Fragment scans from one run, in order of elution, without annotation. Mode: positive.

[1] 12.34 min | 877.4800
286.9908	100
877.4784	57
374.9888	18
376.9865	16
394.9950	14
313.2721	12
392.9968	11
615.2003	11
283.0202	10
639.2442	10

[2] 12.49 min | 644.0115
644.0085	100
153.0162	20
202.1089	11
539.1303	9
490.3051	8
432.7696	8
129.0923	8
131.0798	8
123.1120	8
173.0813	8

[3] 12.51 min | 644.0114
644.0090	100
216.1237	16
153.0181	14
338.8344	14
130.0823	10
104.1144	10
308.0781	9
123.1184	8
489.2328	8
196.0891	7

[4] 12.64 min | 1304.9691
701.9641	100
703.9616	48
1304.9875	40
702.9611	23
622.0274	21
711.9525	13
704.9645	12
702.0364	10
683.9486	9
685.9498	7

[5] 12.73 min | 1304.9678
701.9597	100
703.9565	49
1304.9642	39
683.9684	20
702.9706	14
711.9631	12
685.9562	10
293.1583	7
659.8499	6
248.8984	6

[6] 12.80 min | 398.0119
133.9710	100
151.9825	51
115.9603	51
113.9642	31
357.0002	23
295.9833	21
337.9845	18
318.9776	17
247.9313	17
315.9893	15

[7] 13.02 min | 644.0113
644.0087	100
602.0275	31
603.0294	20
622.0273	9
545.9341	8
297.9863	8
455.9840	8
582.0112	8
360.9336	8
604.0255	6

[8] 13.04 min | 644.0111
644.0151	100
602.0213	53
582.0168	16
187.0381	11
604.0283	10
603.0190	10
393.9708	9
556.8928	9
396.9406	8
501.9943	8

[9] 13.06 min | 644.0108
644.0165	100
602.0177	17
603.0433	10
435.9807	6
604.0253	6
537.9982	5
183.1022	5
451.1801	5
268.9184	5
562.0167	5

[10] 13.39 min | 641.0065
602.0211	100
562.0209	47
308.1380	42
603.0430	34
581.9967	34
225.1520	33
501.9858	32
326.9796	32
440.0884	31
484.3297	30

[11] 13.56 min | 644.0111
644.0124	100
602.0226	13
582.0138	12
641.0064	8
215.9119	7
342.8532	7
635.9794	6
331.0607	6
538.0420	6
639.9888	6

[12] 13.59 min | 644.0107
644.0123	100
602.0208	14
542.0085	8
479.1552	7
339.0059	6
267.1215	6
637.9680	6
267.1404	6
603.0094	5
375.0406	5

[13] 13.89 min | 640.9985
602.0222	100
603.0391	21
581.8986	18
258.9906	16
607.3454	16
611.9971	15
518.0178	15
521.9927	14
450.0328	13
242.9473	13

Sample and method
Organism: Acer (maple)
Acquired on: maXis
Material: maple leaves
Extract: DCM:MeOH 2:1
Method: maXis Q-TOF, C18, positive ESI
Dataset: 3DAtta texana fungus garden
Repository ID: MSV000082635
